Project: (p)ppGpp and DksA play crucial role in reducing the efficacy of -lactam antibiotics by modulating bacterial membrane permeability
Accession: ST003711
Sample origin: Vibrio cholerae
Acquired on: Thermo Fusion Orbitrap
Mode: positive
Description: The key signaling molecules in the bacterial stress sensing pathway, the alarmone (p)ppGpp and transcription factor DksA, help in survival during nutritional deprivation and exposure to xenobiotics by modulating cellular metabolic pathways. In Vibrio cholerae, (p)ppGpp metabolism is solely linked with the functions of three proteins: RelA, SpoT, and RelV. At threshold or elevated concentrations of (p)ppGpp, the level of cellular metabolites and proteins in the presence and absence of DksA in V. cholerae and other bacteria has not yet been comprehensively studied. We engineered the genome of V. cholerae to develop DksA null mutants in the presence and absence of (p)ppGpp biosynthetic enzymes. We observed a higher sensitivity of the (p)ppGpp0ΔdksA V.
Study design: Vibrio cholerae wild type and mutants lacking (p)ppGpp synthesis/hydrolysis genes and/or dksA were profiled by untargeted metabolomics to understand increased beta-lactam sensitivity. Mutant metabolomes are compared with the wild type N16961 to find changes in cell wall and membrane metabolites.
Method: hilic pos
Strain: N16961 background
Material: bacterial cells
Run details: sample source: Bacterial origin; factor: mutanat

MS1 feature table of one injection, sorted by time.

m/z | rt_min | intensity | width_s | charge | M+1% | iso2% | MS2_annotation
449.349 | 1.10 | 3.4e5 | 10 | 1 | 31 | - |
437.194 | 1.10 | 3.3e5 | 10 | 1 | 25 | - |
445.293 | 1.10 | 3.0e5 | 7 | - | - | - |
398.241 | 1.10 | 3.0e5 | 7 | 1 | 27 | - |
605.402 | 1.10 | 2.6e5 | 5 | - | - | - |
489.319 | 1.10 | 2.3e5 | 9 | 1 | 31 | - |
649.429 | 1.10 | 2.1e5 | 5 | 1 | 37 | - |
518.311 | 1.10 | 2.0e5 | 7 | 1 | 34 | - |
533.345 | 1.10 | 1.8e5 | 10 | - | - | - |
401.267 | 1.10 | 1.8e5 | 7 | - | - | - |
363.310 | 1.10 | 1.7e5 | 7 | - | - | - |
773.493 | 1.10 | 1.5e5 | 7 | - | - | - |
319.284 | 1.10 | 1.5e5 | 7 | 1 | 18 | - |
499.269 | 1.10 | 1.2e5 | 7 | - | - | - |
501.285 | 1.10 | 1.2e5 | 7 | - | - | - |
445.636 | 1.10 | 1.0e5 | 9 | 3 | 90 | - |
667.950 | 1.10 | 1.0e5 | 7 | 2 | 91 | - |
555.235 | 1.10 | 8.3e4 | 9 | 1 | 31 | - |
353.196 | 1.10 | 8.1e4 | 9 | - | - | - |
441.788 | 1.10 | 7.9e4 | 7 | - | - | - |
357.240 | 1.10 | 7.8e4 | 7 | - | - | - |
540.028 | 1.10 | 7.4e4 | 9 | 3 | 67 | - |
291.194 | 1.10 | 7.0e4 | 7 | - | - | - |
432.238 | 1.13 | 2.7e7 | 7 | 1 | 26 | 4 |
415.212 | 1.13 | 1.6e7 | 7 | 1 | 28 | 4 |
453.168 | 1.13 | 1.5e7 | 7 | 1 | 26 | 6 |
473.265 | 1.13 | 5.3e6 | 10 | 1 | 28 | 5 |
867.371 | 1.13 | 1.9e6 | 5 | 1 | 51 | 17 |
460.269 | 1.13 | 1.3e6 | 9 | 1 | 29 | 5 | C26H38NO6+
512.416 | 1.13 | 6.7e5 | 7 | 1 | 33 | - |
672.525 | 1.13 | 6.3e5 | 7 | 1 | 37 | - |
556.442 | 1.13 | 5.4e5 | 7 | 1 | 31 | - |
716.552 | 1.13 | 4.6e5 | 7 | 1 | 39 | - |
600.468 | 1.13 | 4.0e5 | 7 | 1 | 31 | - | C30H66NO10+
119.086 | 1.13 | 4.0e5 | 7 | - | - | - |
281.138 | 1.13 | 3.9e5 | 7 | 1 | 19 | - | C15H21O5+
760.578 | 1.13 | 3.0e5 | 7 | - | - | - | C38H82NO13+
644.494 | 1.13 | 2.6e5 | 5 | - | - | - |
517.279 | 1.13 | 2.2e5 | 7 | 1 | 27 | - |
397.201 | 1.13 | 2.1e5 | 7 | - | - | - |
688.520 | 1.13 | 1.9e5 | 5 | 1 | 32 | - |
295.118 | 1.13 | 1.9e5 | 7 | - | - | - |
693.455 | 1.13 | 1.7e5 | 7 | - | - | - |
804.604 | 1.13 | 1.7e5 | 5 | 1 | 49 | - |
577.371 | 1.13 | 1.5e5 | 7 | - | - | - |
135.080 | 1.13 | 1.2e5 | 7 | - | - | - |
848.630 | 1.13 | 9.9e4 | 7 | - | - | - |
732.546 | 1.13 | 9.6e4 | 7 | - | - | - |
615.455 | 1.13 | 9.3e4 | 7 | - | - | - |
488.301 | 1.13 | 8.8e4 | 7 | - | - | - |
599.390 | 1.13 | 8.7e4 | 7 | - | - | - |
515.264 | 1.13 | 7.5e4 | 9 | - | - | - |
279.093 | 1.16 | 2.2e6 | 7 | 1 | 18 | - |
337.146 | 1.16 | 2.5e5 | 7 | - | - | - |
526.361 | 1.16 | 1.8e5 | 9 | 2 | 67 | - |
317.049 | 1.16 | 1.4e5 | 5 | - | - | - |
526.410 | 1.16 | 1.3e5 | 7 | 1 | 36 | - |
272.258 | 1.16 | 1.1e5 | 7 | - | - | - |
477.358 | 1.16 | 7.3e4 | 7 | - | - | - |
238.099 | 1.19 | 1.2e5 | 7 | - | - | - |
448.233 | 1.19 | 1.1e5 | 9 | - | - | - |
311.258 | 1.19 | 1.1e5 | 7 | - | - | - |
493.292 | 1.19 | 9.4e4 | 7 | - | - | - |
747.534 | 1.19 | 9.2e4 | 9 | 2 | 75 | - |
725.521 | 1.19 | 9.0e4 | 7 | 2 | 82 | - |
703.507 | 1.19 | 8.4e4 | 7 | 2 | 95 | - |
681.495 | 1.19 | 7.9e4 | 7 | 2 | 80 | - |
533.274 | 1.19 | 6.9e4 | 7 | - | - | - |
429.191 | 1.19 | 6.8e4 | 9 | - | - | - |
667.479 | 1.19 | 6.3e4 | 7 | - | - | - |
485.287 | 1.22 | 5.5e5 | 7 | 1 | 24 | - | C22H46O9P+
384.772 | 1.22 | 5.1e5 | 7 | 2 | 49 | - |
467.277 | 1.22 | 3.6e5 | 7 | 1 | 25 | - |
483.272 | 1.22 | 2.3e5 | 7 | 1 | 25 | - | C22H43O9P [M+H]+
523.243 | 1.22 | 1.5e5 | 7 | - | - | - |
511.303 | 1.22 | 1.5e5 | 9 | 1 | 25 | - |
465.261 | 1.22 | 1.3e5 | 7 | 1 | 27 | - |
447.201 | 1.22 | 1.1e5 | 7 | - | - | - |
449.266 | 1.22 | 1.0e5 | 7 | 1 | 29 | - |
563.069 | 1.22 | 8.1e4 | 7 | 3 | 79 | - |
548.393 | 1.22 | 7.6e4 | 7 | 3 | 73 | - |
733.518 | 1.22 | 7.2e4 | 7 | 2 | 71 | - |
577.744 | 1.22 | 7.1e4 | 5 | 3 | 110 | - |
483.306 | 1.22 | 7.1e4 | 7 | - | - | - |
521.228 | 1.22 | 6.8e4 | 7 | - | - | - |
791.560 | 1.22 | 6.8e4 | 7 | 2 | 97 | - |
313.274 | 1.22 | 6.7e4 | 7 | - | - | - |
607.095 | 1.22 | 6.5e4 | 7 | - | - | - |
501.353 | 1.25 | 1.9e5 | 7 | - | - | - |
345.131 | 1.25 | 1.0e5 | 7 | - | - | - |
316.212 | 1.28 | 7.8e5 | 7 | 1 | 17 | - | C16H30NO5+
332.280 | 1.28 | 1.5e5 | 5 | - | - | - |
499.338 | 1.28 | 9.1e4 | 7 | - | - | - |
529.385 | 1.28 | 7.0e4 | 9 | - | - | - |
716.522 | 1.31 | 1.5e6 | 5 | 1 | 43 | - | PE 34:2, C39H74NO8P [M+H]+
728.463 | 1.31 | 1.9e5 | 7 | 1 | 41 | - |
726.447 | 1.31 | 1.9e5 | 5 | 1 | 41 | - |
754.478 | 1.31 | 1.2e5 | 5 | - | - | - |
290.269 | 1.34 | 7.6e6 | 5 | 1 | 17 | 1 | C16H36NO3+
690.507 | 1.34 | 2.5e6 | 7 | 1 | 41 | 9 |
688.491 | 1.34 | 2.3e6 | 7 | 1 | 43 | - |
485.359 | 1.34 | 1.4e6 | 7 | 1 | 27 | 4 | C26H49N2O6+
243.183 | 1.34 | 1.2e6 | 7 | 2 | 27 | - |
399.358 | 1.34 | 6.1e5 | 5 | 1 | 24 | - |
662.476 | 1.34 | 5.5e5 | 7 | - | - | - |
351.249 | 1.34 | 3.6e5 | 7 | - | - | - |
427.389 | 1.34 | 3.0e5 | 5 | - | - | - |
664.492 | 1.34 | 2.5e5 | 7 | - | - | - |
521.335 | 1.34 | 1.7e5 | 7 | 1 | 28 | 26 |
272.259 | 1.34 | 1.5e5 | 9 | - | - | - |
585.375 | 1.34 | 1.1e5 | 7 | 1 | 31 | - |
334.295 | 1.34 | 1.0e5 | 5 | - | - | - |
437.314 | 1.34 | 1.0e5 | 5 | - | - | - |
260.258 | 1.34 | 9.5e4 | 7 | - | - | - |
346.223 | 1.34 | 8.1e4 | 7 | - | - | - |
758.497 | 1.34 | 7.8e4 | 11 | - | - | - |
704.486 | 1.34 | 7.0e4 | 5 | - | - | - |
300.290 | 1.34 | 6.6e4 | 9 | - | - | - |
304.300 | 1.37 | 7.7e7 | 5 | 1 | 22 | 2 | C21H38N [M]+
332.331 | 1.37 | 2.7e7 | 5 | 1 | 25 | 3 | C23H42N [M]+
274.274 | 1.37 | 1.3e7 | 7 | 1 | 17 | 1 |
302.306 | 1.37 | 2.7e6 | 5 | 1 | 19 | - |
454.293 | 1.37 | 2.4e6 | 5 | - | - | - | LPE 16:0, C21H44NO7P [M+H]+
246.243 | 1.37 | 1.6e6 | 7 | 1 | 14 | - | C14H32NO2+
318.300 | 1.37 | 9.6e5 | 7 | 1 | 19 | - |
353.145 | 1.37 | 8.0e5 | 5 | 1 | 24 | - |
330.337 | 1.37 | 6.9e5 | 5 | 1 | 21 | - | C20H44NO2+
481.312 | 1.37 | 3.7e5 | 9 | - | - | - |
306.264 | 1.37 | 3.6e5 | 7 | 1 | 12 | - |
256.300 | 1.37 | 3.1e5 | 5 | - | - | - |
346.331 | 1.37 | 2.4e5 | 7 | 1 | 18 | - |
356.352 | 1.37 | 2.2e5 | 7 | - | - | - |
372.243 | 1.37 | 2.2e5 | 5 | 1 | 23 | - |
371.327 | 1.37 | 2.1e5 | 7 | - | - | - |
284.331 | 1.37 | 1.9e5 | 5 | - | - | - |
426.261 | 1.37 | 1.8e5 | 5 | - | - | - |
318.315 | 1.37 | 1.7e5 | 5 | - | - | - |
358.228 | 1.37 | 1.2e5 | 5 | - | - | - |
362.759 | 1.37 | 1.0e5 | 5 | 2 | 42 | - |
504.348 | 1.37 | 1.0e5 | 5 | 2 | 55 | - |
360.362 | 1.37 | 1.0e5 | 5 | - | - | - |
244.263 | 1.37 | 8.9e4 | 5 | - | - | - |
694.423 | 1.37 | 6.6e4 | 5 | 2 | 47 | - |
628.383 | 1.37 | 6.5e4 | 5 | 2 | 84 | - |
230.248 | 1.40 | 3.0e5 | 7 | - | - | - |
140.002 | 1.43 | 6.8e4 | 21 | - | - | - |
288.253 | 1.46 | 8.6e4 | 14 | 1 | 17 | - |
262.238 | 1.46 | 7.5e4 | 16 | - | - | - |
298.097 | 1.49 | 5.9e5 | 23 | 1 | 13 | 5 | 5'-methylthioadenosine, C11H15N5O3S [M+H]+
136.940 | 1.49 | 1.5e5 | 30 | - | - | - |
114.893 | 1.49 | 8.9e4 | 25 | - | - | - |
181.028 | 1.49 | 6.5e4 | 21 | - | - | - |
227.175 | 1.49 | 6.4e4 | 14 | - | - | - | C12H23N2O2+
123.055 | 1.55 | 3.8e6 | 16 | 1 | 6 | - | Nicotinamide, C6H6N2O [M+H]+
218.212 | 1.55 | 6.7e5 | 27 | 1 | 13 | 1 |
112.896 | 1.64 | 2.6e5 | 23 | - | - | - |
74.097 | 1.67 | 7.5e4 | 44 | 1 | 6 | - |
79.021 | 1.69 | 8.1e5 | 16 | 1 | 3 | 6 |
775.855 | 1.69 | 9.6e4 | 9 | - | - | - |
773.858 | 1.69 | 7.1e4 | 9 | - | - | - |
777.852 | 1.69 | 6.7e4 | 7 | - | - | - |
754.926 | 1.72 | 1.3e5 | 9 | 1 | 9 | 76 |
752.929 | 1.72 | 9.8e4 | 9 | - | - | - |
758.920 | 1.72 | 6.4e4 | 9 | - | - | - |
358.980 | 1.75 | 8.0e4 | 231 | - | - | - |
311.099 | 1.78 | 6.4e4 | 23 | 1 | 15 | - |
739.988 | 1.90 | 7.7e4 | 70 | - | - | - |
737.990 | 1.93 | 1.7e5 | 70 | - | - | - |
730.002 | 1.96 | 1.5e5 | 70 | 1 | 7 | - |
733.996 | 1.99 | 3.5e5 | 70 | - | - | - |
731.999 | 1.99 | 2.8e5 | 70 | - | - | - |
735.993 | 1.99 | 2.8e5 | 70 | - | - | - |
454.293 | 2.11 | 9.3e4 | 12 | 1 | 23 | - | LPE 16:0, C21H44NO7P [M+H]+
432.238 | 2.14 | 1.2e5 | 7 | 1 | 23 | - |
415.212 | 2.14 | 6.6e4 | 7 | 1 | 25 | - |
393.286 | 2.23 | 1.5e6 | 5 | 1 | 22 | 2 |
376.260 | 2.23 | 2.8e5 | 5 | 1 | 23 | - | C21H34N3O3+
434.313 | 2.23 | 8.7e4 | 7 | - | - | - |
603.066 | 2.31 | 6.6e4 | 54 | - | - | - |
660.064 | 2.34 | 1.1e5 | 56 | - | - | - |
871.078 | 2.34 | 9.8e4 | 47 | - | - | - |
605.064 | 2.40 | 1.4e5 | 54 | - | - | - |
136.062 | 2.43 | 9.9e4 | 17 | - | - | - |
662.061 | 2.43 | 7.9e4 | 54 | 1 | 8 | - |
393.051 | 2.46 | 2.1e5 | 51 | - | - | - |
289.041 | 2.46 | 1.2e5 | 49 | - | - | - |
658.067 | 2.46 | 1.0e5 | 56 | - | - | - |
606.062 | 2.52 | 8.1e4 | 44 | - | - | - |
365.550 | 2.52 | 6.4e4 | 45 | - | - | - |
552.060 | 2.55 | 4.1e5 | 49 | - | - | - |
723.052 | 2.55 | 7.4e4 | 54 | - | - | - |
874.074 | 2.58 | 1.7e5 | 47 | 1 | 85 | 65 |
710.070 | 2.58 | 1.6e5 | 52 | - | - | - |
873.075 | 2.58 | 1.6e5 | 49 | - | - | - |
718.057 | 2.58 | 1.3e5 | 52 | - | - | - |
389.057 | 2.58 | 8.5e4 | 52 | - | - | - |
442.060 | 2.58 | 6.6e4 | 52 | 1 | 26 | - |
137.046 | 2.60 | 1.3e6 | 19 | 1 | 5 | - |
338.050 | 2.60 | 6.9e5 | 49 | - | - | - |
340.047 | 2.60 | 5.4e5 | 49 | - | - | - |
287.044 | 2.60 | 3.8e5 | 51 | - | - | - |
712.067 | 2.60 | 3.5e5 | 52 | - | - | - |
553.059 | 2.60 | 3.5e5 | 49 | - | - | - |
554.057 | 2.60 | 3.4e5 | 49 | 1 | 48 | 35 |
551.062 | 2.60 | 2.5e5 | 45 | - | - | - |
342.044 | 2.60 | 2.3e5 | 49 | - | - | - |
446.054 | 2.60 | 2.3e5 | 51 | 1 | 18 | 67 |
499.057 | 2.60 | 2.2e5 | 52 | 1 | 12 | 77 |
391.054 | 2.60 | 2.1e5 | 52 | - | - | - |
444.057 | 2.60 | 2.1e5 | 51 | 1 | 26 | - |
550.063 | 2.60 | 1.8e5 | 49 | - | - | - |
607.061 | 2.60 | 1.6e5 | 52 | 1 | 34 | 48 |
872.076 | 2.60 | 1.4e5 | 47 | - | - | - |
395.048 | 2.60 | 9.9e4 | 54 | - | - | - |
364.552 | 2.60 | 6.9e4 | 44 | - | - | - |
285.047 | 2.63 | 6.1e5 | 51 | - | - | - |
283.050 | 2.63 | 3.9e5 | 51 | - | - | - |
336.053 | 2.63 | 3.3e5 | 49 | - | - | - |
177.044 | 2.63 | 3.0e5 | 47 | - | - | - |
497.060 | 2.63 | 1.8e5 | 52 | 1 | 15 | - |
181.038 | 2.63 | 9.0e4 | 49 | - | - | - |
713.067 | 2.66 | 5.0e6 | 54 | 1 | 8 | 79 |
717.061 | 2.66 | 2.3e6 | 54 | - | - | - |
709.073 | 2.66 | 2.2e6 | 54 | - | - | - |
719.058 | 2.66 | 9.3e5 | 54 | 1 | 5 | 33 |
707.076 | 2.66 | 5.2e5 | 54 | - | - | - |
232.044 | 2.66 | 8.7e4 | 45 | - | - | - |
503.051 | 2.66 | 7.7e4 | 52 | 1 | 8 | 36 |
230.047 | 2.66 | 6.9e4 | 44 | - | - | - |
711.070 | 2.69 | 4.2e6 | 54 | - | - | - |
179.041 | 2.69 | 2.9e5 | 47 | - | - | - |
202.180 | 2.72 | 3.2e6 | 15 | 1 | 12 | - | 4-Hydroxy-1-(2-hydroxyethyl)-2,2,6,6-tetramethylpiperidine, C11H23NO2 [M+H]+
393.286 | 2.78 | 4.1e5 | 7 | 1 | 22 | - |
376.259 | 2.78 | 6.9e4 | 7 | - | - | - |
124.039 | 2.80 | 3.2e6 | 7 | 1 | 6 | - | C6H6NO2+
326.110 | 2.83 | 1.3e5 | 31 | 1 | 12 | - |
231.170 | 2.83 | 8.2e4 | 9 | - | - | - | C11H23N2O3+
268.104 | 2.86 | 2.2e5 | 9 | 1 | 11 | - | C10H14N5O4+
754.926 | 2.86 | 1.4e5 | 12 | 1 | 12 | 85 |
752.929 | 2.86 | 1.1e5 | 12 | 1 | 11 | - |
758.920 | 2.86 | 6.9e4 | 11 | - | - | - |
775.855 | 2.89 | 9.5e4 | 16 | - | - | - |
777.852 | 2.89 | 7.9e4 | 16 | 1 | 7 | 62 |
773.858 | 2.89 | 7.3e4 | 18 | - | - | - |
377.146 | 2.89 | 6.5e4 | 25 | 1 | 21 | - |
74.097 | 2.98 | 8.5e4 | 165 | - | - | - |
570.917 | 3.04 | 2.3e5 | 7 | 1 | 35 | 8 |
588.927 | 3.04 | 1.6e5 | 7 | 1 | 35 | - |
611.943 | 3.04 | 1.0e5 | 11 | 1 | 35 | - |
584.933 | 3.04 | 9.7e4 | 7 | 1 | 39 | 35 |
112.051 | 3.10 | 2.9e6 | 18 | 1 | 5 | - | Cytosine, C4H5N3O [M+H]+
223.094 | 3.13 | 1.8e6 | 18 | 1 | 9 | - |
276.108 | 3.13 | 2.5e5 | 12 | 1 | 10 | - |
150.006 | 3.13 | 2.0e5 | 20 | 1 | 5 | 9 |
314.064 | 3.13 | 1.9e5 | 12 | 1 | 11 | 6 |
302.196 | 3.16 | 3.0e5 | 16 | 1 | 17 | - |
202.180 | 3.25 | 7.5e6 | 12 | 1 | 11 | 1 | 4-Hydroxy-1-(2-hydroxyethyl)-2,2,6,6-tetramethylpiperidine, C11H23NO2 [M+H]+
220.118 | 3.36 | 1.6e5 | 14 | 1 | 10 | - | pantothenic acid, C9H17NO5 [M+H]+
307.044 | 3.57 | 5.5e5 | 23 | 1 | 11 | 8 |
137.046 | 3.57 | 4.1e5 | 23 | 1 | 6 | - |
269.088 | 3.57 | 2.7e5 | 23 | 1 | 12 | - |
302.196 | 3.75 | 3.4e6 | 27 | 1 | 17 | 1 |
258.170 | 3.78 | 7.1e4 | 27 | - | - | - | C13H24NO4+
152.057 | 3.81 | 1.5e6 | 23 | 1 | 7 | - |
190.013 | 3.84 | 8.0e5 | 25 | 1 | 6 | 8 |
174.039 | 3.84 | 9.3e4 | 21 | 1 | 7 | - |
150.113 | 3.90 | 1.2e5 | 18 | 1 | 7 | - |
139.050 | 4.10 | 1.6e6 | 16 | 1 | 7 | 1 |
114.893 | 4.31 | 8.9e4 | 192 | - | - | - |
202.180 | 4.40 | 1.7e5 | 7 | 1 | 13 | - | 4-Hydroxy-1-(2-hydroxyethyl)-2,2,6,6-tetramethylpiperidine, C11H23NO2 [M+H]+
112.051 | 4.40 | 7.2e4 | 7 | - | - | - |
152.057 | 4.40 | 6.8e4 | 7 | - | - | - |
150.113 | 4.43 | 2.1e5 | 16 | 1 | 6 | - |
166.086 | 4.61 | 6.3e5 | 27 | 1 | 10 | 1 | Phenylalanine, C9H11NO2 [M+H]+
120.081 | 4.61 | 1.8e5 | 27 | - | - | - | C8H10N+
86.097 | 4.72 | 1.6e5 | 39 | 1 | 7 | - |
132.102 | 4.75 | 7.5e5 | 39 | 1 | 8 | - | C6H14NO2+
205.097 | 4.75 | 8.1e4 | 25 | 1 | 17 | - | Tryptophan, C11H12N2O2 [M+H]+
284.099 | 4.87 | 5.8e5 | 18 | 1 | 11 | - | C10H14N5O5+
152.057 | 4.87 | 1.7e5 | 19 | 1 | 6 | - | C5H6N5O+
322.055 | 4.90 | 5.0e5 | 19 | 1 | 11 | - |
136.062 | 5.02 | 1.8e5 | 78 | - | - | - | C5H6N5+
194.946 | 5.05 | 1.5e5 | 11 | 1 | 4 | 13 |
247.094 | 5.05 | 1.2e5 | 89 | 1 | 13 | - |
232.902 | 5.05 | 6.7e4 | 11 | - | - | - |
143.118 | 5.14 | 1.4e5 | 16 | 1 | 7 | - | C7H15N2O+
118.086 | 5.23 | 1.9e5 | 14 | 1 | 5 | - |
229.155 | 5.23 | 1.5e5 | 12 | 1 | 11 | - | C11H21N2O3+
241.204 | 5.25 | 1.4e5 | 7 | 2 | 27 | - |
158.154 | 5.28 | 6.7e5 | 11 | 1 | 11 | - |
150.058 | 5.28 | 1.5e5 | 12 | 1 | 6 | - | Methionine, C5H11NO2S [M+H]+
197.001 | 5.31 | 2.7e5 | 7 | - | - | - |
155.974 | 5.31 | 2.4e5 | 7 | - | - | - |
199.001 | 5.31 | 1.7e5 | 7 | - | - | - |
393.286 | 5.37 | 5.1e5 | 7 | 1 | 21 | - |
434.313 | 5.37 | 1.1e5 | 7 | - | - | - |
479.187 | 5.43 | 1.3e5 | 11 | 1 | 21 | - |
239.106 | 5.46 | 9.6e4 | 7 | - | - | - | C8H19N2O4S+
286.176 | 5.49 | 1.9e5 | 11 | 1 | 16 | - | C13H24N3O4+
118.086 | 5.52 | 3.5e5 | 11 | 1 | 7 | - |
155.974 | 5.52 | 1.4e5 | 9 | - | - | - |
197.001 | 5.52 | 1.3e5 | 7 | - | - | - |
199.001 | 5.52 | 1.1e5 | 9 | - | - | - |
72.081 | 5.52 | 8.4e4 | 11 | - | - | - |
198.087 | 5.52 | 6.5e4 | 9 | - | - | - |
129.102 | 5.55 | 1.0e5 | 13 | 1 | 6 | - | C6H13N2O+
244.166 | 5.55 | 6.5e4 | 14 | 1 | 13 | - |
182.081 | 5.58 | 1.9e5 | 9 | 1 | 9 | - | C9H12NO3+
215.139 | 5.58 | 9.2e4 | 9 | - | - | - | C10H19N2O3+
247.058 | 5.61 | 2.2e5 | 11 | 1 | 8 | - |
159.113 | 5.61 | 1.9e5 | 9 | 1 | 9 | - | C7H15N2O2+
99.092 | 5.61 | 1.0e5 | 11 | 1 | 6 | - | C5H11N2+
285.014 | 5.61 | 7.3e4 | 9 | - | - | - |
322.970 | 5.61 | 6.8e4 | 9 | - | - | - |
116.071 | 5.64 | 8.8e5 | 9 | 1 | 7 | - |
258.170 | 5.64 | 2.7e5 | 9 | 1 | 15 | - | C13H24NO4+
228.171 | 5.67 | 7.5e4 | 9 | - | - | - |
140.002 | 5.70 | 2.3e5 | 52 | - | - | - |
199.001 | 5.70 | 1.8e5 | 7 | - | - | - |
197.001 | 5.70 | 1.3e5 | 9 | - | - | - |
155.974 | 5.70 | 1.3e5 | 7 | - | - | - |
200.997 | 5.70 | 7.9e4 | 7 | - | - | - |
253.202 | 5.70 | 6.4e4 | 9 | 1 | 10 | - |
181.028 | 5.73 | 2.1e5 | 53 | 1 | 8 | - |
127.050 | 5.73 | 9.6e4 | 9 | - | - | - | C5H7N2O2+
136.940 | 5.76 | 3.1e5 | 34 | 1 | 2 | 17 |
112.896 | 5.76 | 2.6e5 | 192 | - | - | - |
234.917 | 5.76 | 8.0e4 | 27 | - | - | - |
158.013 | 5.76 | 6.8e4 | 48 | - | - | - |
218.943 | 5.76 | 6.5e4 | 27 | - | - | - |
203.223 | 5.79 | 1.3e5 | 30 | - | - | - | Spermine, C10H26N4 [M+H]+
200.023 | 5.79 | 7.1e4 | 39 | 1 | 8 | - |
215.223 | 5.88 | 8.6e4 | 34 | 1 | 15 | - | C11H27N4+
542.069 | 5.91 | 8.1e4 | 7 | - | - | - |
810.133 | 5.94 | 4.7e5 | 7 | 1 | 26 | 5 | Acetyl-CoA, C23H38N7O17P3S [M+H]+
786.164 | 5.94 | 1.4e5 | 7 | 1 | 29 | - |
161.092 | 5.94 | 9.5e4 | 7 | - | - | - |
848.089 | 5.94 | 8.2e4 | 7 | 1 | 24 | 12 | C23H38KN7O17P3S+
139.098 | 5.94 | 6.5e4 | 7 | - | - | - | C6H11N4+
261.145 | 5.97 | 1.4e5 | 7 | 1 | 11 | - |
143.082 | 5.97 | 7.7e4 | 7 | - | - | - |
155.974 | 6.00 | 2.9e5 | 19 | - | - | - |
197.001 | 6.00 | 2.8e5 | 19 | - | - | - |
470.047 | 6.00 | 1.8e5 | 9 | 1 | 11 | - |
768.122 | 6.00 | 1.7e5 | 7 | 1 | 25 | - | Coenzyme a, C21H36N7O16P3S [M+H]+
104.107 | 6.03 | 7.4e4 | 11 | - | - | - | C5H14NO+
560.079 | 6.06 | 1.2e6 | 7 | 1 | 17 | 4 | C15H24N5O14P2+
608.089 | 6.06 | 3.7e5 | 7 | 1 | 18 | - |
598.035 | 6.06 | 3.0e5 | 7 | 1 | 15 | - |
90.055 | 6.06 | 2.4e5 | 7 | - | - | - |
719.309 | 6.06 | 1.6e5 | 7 | 1 | 30 | - |
646.045 | 6.06 | 1.4e5 | 7 | - | - | - |
635.991 | 6.06 | 1.3e5 | 7 | - | - | - |
500.058 | 6.06 | 8.7e4 | 9 | 1 | 14 | - |
582.061 | 6.06 | 7.0e4 | 7 | - | - | - | C15H23N5NaO14P2+
223.972 | 6.09 | 2.1e5 | 5 | - | - | - |
588.927 | 6.09 | 1.8e5 | 16 | 1 | 34 | 9 |
308.091 | 6.09 | 1.4e5 | 9 | - | - | - |
257.124 | 6.09 | 9.9e4 | 9 | - | - | - |
207.998 | 6.09 | 9.1e4 | 5 | - | - | - |
148.061 | 6.12 | 1.2e7 | 7 | 1 | 5 | 1 | C5H9NO4 [M+H]+
130.050 | 6.12 | 1.9e6 | 7 | 1 | 7 | - |
102.055 | 6.12 | 3.3e5 | 7 | - | - | - | C4H8NO2+
570.917 | 6.12 | 3.2e5 | 14 | 1 | 31 | 9 |
84.045 | 6.12 | 2.9e5 | 7 | - | - | - |
217.118 | 6.12 | 2.9e5 | 9 | 1 | 10 | - |
630.938 | 6.12 | 1.3e5 | 12 | 1 | 33 | 10 |
611.943 | 6.12 | 1.0e5 | 14 | 1 | 31 | 9 |
589.912 | 6.12 | 1.0e5 | 12 | 1 | 32 | - |
194.118 | 6.12 | 1.0e5 | 51 | - | - | - | C11H16NO2+
287.064 | 6.12 | 8.3e4 | 7 | - | - | - |
607.922 | 6.12 | 7.9e4 | 12 | 1 | 34 | - |
584.933 | 6.12 | 7.6e4 | 18 | 1 | 41 | 47 |
566.089 | 6.12 | 6.7e4 | 7 | - | - | - |
381.080 | 6.14 | 4.8e6 | 7 | 1 | 14 | 7 |
175.071 | 6.14 | 8.8e5 | 7 | 1 | 7 | - |
365.106 | 6.14 | 4.6e5 | 9 | 1 | 13 | - |
490.177 | 6.14 | 2.3e5 | 7 | - | - | - |
120.066 | 6.14 | 1.7e5 | 9 | - | - | - | C4H10NO3+
332.076 | 6.14 | 1.7e5 | 9 | 1 | 12 | - |
243.109 | 6.14 | 1.2e5 | 9 | - | - | - | C9H15N4O4+
249.108 | 6.14 | 1.2e5 | 9 | 1 | 8 | - |
584.089 | 6.14 | 8.3e4 | 7 | - | - | - |
728.227 | 6.14 | 8.1e4 | 9 | - | - | - |
517.003 | 6.14 | 6.5e4 | 7 | - | - | - |
360.150 | 6.17 | 9.2e5 | 9 | 1 | 13 | 2 |
235.093 | 6.17 | 2.9e5 | 9 | 1 | 9 | - |
217.082 | 6.17 | 1.9e5 | 9 | - | - | - |
325.113 | 6.17 | 1.6e5 | 7 | - | - | - |
184.144 | 6.17 | 1.4e5 | 14 | 1 | 9 | - | C9H18N3O+
620.100 | 6.17 | 1.3e5 | 11 | - | - | - |
343.124 | 6.17 | 9.2e4 | 7 | - | - | - |
162.076 | 6.17 | 7.9e4 | 7 | - | - | - |
348.071 | 6.20 | 1.4e6 | 11 | 1 | 11 | 1 |
146.093 | 6.20 | 4.5e5 | 9 | - | - | - | 4-guanidinobutanoic acid, C5H11N3O2 [M+H]+
247.094 | 6.20 | 4.1e5 | 18 | 1 | 12 | - |
325.043 | 6.20 | 1.1e5 | 11 | 1 | 9 | - |
173.092 | 6.20 | 1.0e5 | 7 | - | - | - |
277.103 | 6.20 | 8.7e4 | 7 | - | - | - |
245.113 | 6.23 | 5.0e5 | 7 | 1 | 11 | - |
